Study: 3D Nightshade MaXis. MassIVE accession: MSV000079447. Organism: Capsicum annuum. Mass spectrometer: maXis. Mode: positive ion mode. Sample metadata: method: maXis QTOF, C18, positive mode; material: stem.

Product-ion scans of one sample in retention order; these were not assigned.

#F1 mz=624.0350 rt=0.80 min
# High (over 30%)
622.029
# Mid (5 to 30%)
475.991, 477.985, 540.002, 558.018
# Low (up to 5%)
393.966

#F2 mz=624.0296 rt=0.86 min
# High (over 30%)
622.029
# Mid (5 to 30%)
393.969, 455.984, 475.991, 477.986, 540.005, 558.014
# Low (up to 5%)
413.970

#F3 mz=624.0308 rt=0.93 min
# High (over 30%)
622.029
# Mid (5 to 30%)
477.988, 540.008, 558.019
# Low (up to 5%)
393.972

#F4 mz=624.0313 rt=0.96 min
# High (over 30%)
622.030
# Mid (5 to 30%)
455.988, 477.987, 540.004
# Low (up to 5%)
475.990, 558.012

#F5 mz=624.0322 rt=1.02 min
# High (over 30%)
622.028
# Mid (5 to 30%)
393.966, 477.989, 540.006, 558.013
# Low (up to 5%)
331.950, 455.985, 475.995

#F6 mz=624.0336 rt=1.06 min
# High (over 30%)
622.030
# Mid (5 to 30%)
477.987, 540.004, 558.018
# Low (up to 5%)
455.982, 475.991

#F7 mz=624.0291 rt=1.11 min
# High (over 30%)
622.029
# Mid (5 to 30%)
415.970, 455.988, 475.991, 477.987, 540.005, 558.014
# Low (up to 5%)
331.953, 393.966, 413.977

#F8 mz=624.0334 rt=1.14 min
# High (over 30%)
622.028
# Mid (5 to 30%)
455.981, 477.988, 540.004
# Low (up to 5%)
393.969, 475.991

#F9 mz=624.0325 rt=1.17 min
# High (over 30%)
622.030
# Mid (5 to 30%)
393.970, 477.988, 540.005, 558.012
# Low (up to 5%)
475.993

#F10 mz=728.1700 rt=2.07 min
# High (over 30%)
163.039, 377.083
# Mid (5 to 30%)
215.052, 359.069, 378.084, 411.063, 429.067, 585.110
# Low (up to 5%)
164.041, 374.074

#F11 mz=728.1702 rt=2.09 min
# High (over 30%)
163.038, 377.083
# Mid (5 to 30%)
145.027, 164.042, 179.029, 195.065, 359.069, 374.064, 375.066, 378.081, 395.054, 411.058, 567.102
# Low (up to 5%)
177.053, 341.051

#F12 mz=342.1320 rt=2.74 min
# High (over 30%)
137.060, 175.075, 176.076
# Mid (5 to 30%)
103.052, 128.060, 131.049, 132.058, 138.065, 147.080, 160.053, 161.061, 163.075, 186.068, 187.072, 201.087, 265.122

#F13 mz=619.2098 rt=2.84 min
# High (over 30%)
177.054, 393.967, 540.006, 558.013
# Mid (5 to 30%)
125.988, 163.043, 331.948, 351.960, 353.954, 395.959, 413.976, 415.963, 455.985, 475.993, 477.991, 540.996

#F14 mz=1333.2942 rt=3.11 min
# High (over 30%)
287.054
# Mid (5 to 30%)
288.057, 535.108, 667.151, 668.150

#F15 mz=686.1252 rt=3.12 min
# High (over 30%)
287.054, 309.037
# Mid (5 to 30%)
201.005, 288.058, 310.033, 325.000, 343.014, 351.060, 359.092, 361.023, 369.080, 375.061, 379.028, 603.131
# Low (up to 5%)
243.014, 317.082, 403.032, 403.083, 619.087, 620.089, 637.111, 667.164

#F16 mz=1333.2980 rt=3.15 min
# High (over 30%)
287.053
# Mid (5 to 30%)
288.056, 289.059, 535.111, 667.150, 668.148
# Low (up to 5%)
581.146

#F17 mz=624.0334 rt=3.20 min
# High (over 30%)
622.028
# Mid (5 to 30%)
540.004
# Low (up to 5%)
110.096, 331.950, 477.988, 558.018

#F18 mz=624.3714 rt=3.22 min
# High (over 30%)
622.027
# Mid (5 to 30%)
110.097, 393.966, 415.969, 475.993, 477.986, 540.004, 558.017
# Low (up to 5%)
413.976, 455.988, 541.017

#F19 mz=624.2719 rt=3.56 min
# High (over 30%)
622.029
# Mid (5 to 30%)
393.972, 455.986, 475.994, 477.990, 540.006, 558.013
# Low (up to 5%)
289.053, 331.949, 415.972

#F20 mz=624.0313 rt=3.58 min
# High (over 30%)
622.029
# Mid (5 to 30%)
413.976, 477.990, 540.008
# Low (up to 5%)
331.956, 455.987, 558.016

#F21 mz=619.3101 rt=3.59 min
# High (over 30%)
477.991, 540.006
# Mid (5 to 30%)
125.991, 289.943, 331.949, 351.953, 373.960, 393.966, 413.976, 415.970, 455.988, 475.993, 496.004, 541.006, 558.014

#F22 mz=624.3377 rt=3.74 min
# High (over 30%)
622.029
# Mid (5 to 30%)
124.113, 393.972, 413.972, 477.989, 540.007, 622.396
# Low (up to 5%)
142.122, 415.968, 444.344, 475.995

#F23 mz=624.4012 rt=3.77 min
# High (over 30%)
622.030
# Mid (5 to 30%)
124.112, 455.986, 477.987, 540.005, 622.391
# Low (up to 5%)
415.968, 558.018

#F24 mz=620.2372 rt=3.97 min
# High (over 30%)
477.988, 540.002, 558.016
# Mid (5 to 30%)
177.052, 270.003, 289.940, 331.948, 333.937, 351.956, 353.953, 373.963, 393.966, 395.963, 413.972, 415.971, 455.984, 457.978, 475.995

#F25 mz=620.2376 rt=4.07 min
# High (over 30%)
477.987, 540.004, 558.013
# Mid (5 to 30%)
177.052, 290.924, 311.942, 329.952, 331.955, 351.960, 354.942, 373.962, 393.968, 413.969, 414.978, 415.969, 455.990, 475.992, 559.013

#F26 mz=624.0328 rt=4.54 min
# High (over 30%)
622.030
# Mid (5 to 30%)
477.987, 540.005
# Low (up to 5%)
331.952, 558.014

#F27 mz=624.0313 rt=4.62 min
# High (over 30%)
622.029
# Mid (5 to 30%)
393.970, 477.988, 540.005, 558.019

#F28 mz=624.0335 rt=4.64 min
# High (over 30%)
622.028
# Mid (5 to 30%)
393.969, 477.988, 540.003, 558.021
# Low (up to 5%)
289.939, 455.983, 475.992

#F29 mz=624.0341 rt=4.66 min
# High (over 30%)
622.028
# Mid (5 to 30%)
393.970, 455.982, 475.995, 477.987, 540.006, 541.004, 558.012, 624.029

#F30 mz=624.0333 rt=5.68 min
# High (over 30%)
622.029
# Mid (5 to 30%)
393.969, 455.986, 475.994, 477.989, 540.005, 558.018

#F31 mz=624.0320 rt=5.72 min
# High (over 30%)
622.029
# Mid (5 to 30%)
455.987, 477.986, 540.004, 558.013
# Low (up to 5%)
393.965, 624.031

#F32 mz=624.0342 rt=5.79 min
# High (over 30%)
622.030
# Mid (5 to 30%)
393.971, 475.993, 477.988, 540.006
# Low (up to 5%)
373.956, 455.984, 541.010, 558.012, 624.030

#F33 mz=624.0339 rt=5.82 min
# High (over 30%)
622.027
# Mid (5 to 30%)
393.966, 477.988, 540.005
# Low (up to 5%)
455.987, 475.995, 558.019

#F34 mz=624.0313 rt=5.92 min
# High (over 30%)
622.027
# Mid (5 to 30%)
475.994, 540.001
# Low (up to 5%)
413.973, 477.987, 541.008, 558.018

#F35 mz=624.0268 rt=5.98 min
# High (over 30%)
622.029
# Mid (5 to 30%)
393.968, 477.986, 540.006
# Low (up to 5%)
455.986, 475.992

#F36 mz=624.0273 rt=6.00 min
# High (over 30%)
622.028
# Mid (5 to 30%)
413.974, 477.987, 540.004, 558.012
# Low (up to 5%)
331.953, 475.993

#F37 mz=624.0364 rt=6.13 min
# High (over 30%)
622.030
# Mid (5 to 30%)
331.949, 413.975, 477.989, 540.005, 558.012
# Low (up to 5%)
393.967, 475.991

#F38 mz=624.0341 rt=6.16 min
# High (over 30%)
622.030
# Mid (5 to 30%)
475.994, 477.988, 540.007
# Low (up to 5%)
393.975, 455.985, 558.017

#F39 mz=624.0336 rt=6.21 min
# High (over 30%)
622.030
# Mid (5 to 30%)
393.970, 475.998, 477.984, 540.005, 558.016

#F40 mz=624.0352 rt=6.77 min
# High (over 30%)
622.031
# Mid (5 to 30%)
331.959, 455.981, 477.991, 540.007, 558.010

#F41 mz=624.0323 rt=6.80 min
# High (over 30%)
622.028
# Mid (5 to 30%)
393.967, 455.990, 477.993, 540.005, 558.019
# Low (up to 5%)
331.948, 475.992, 541.002
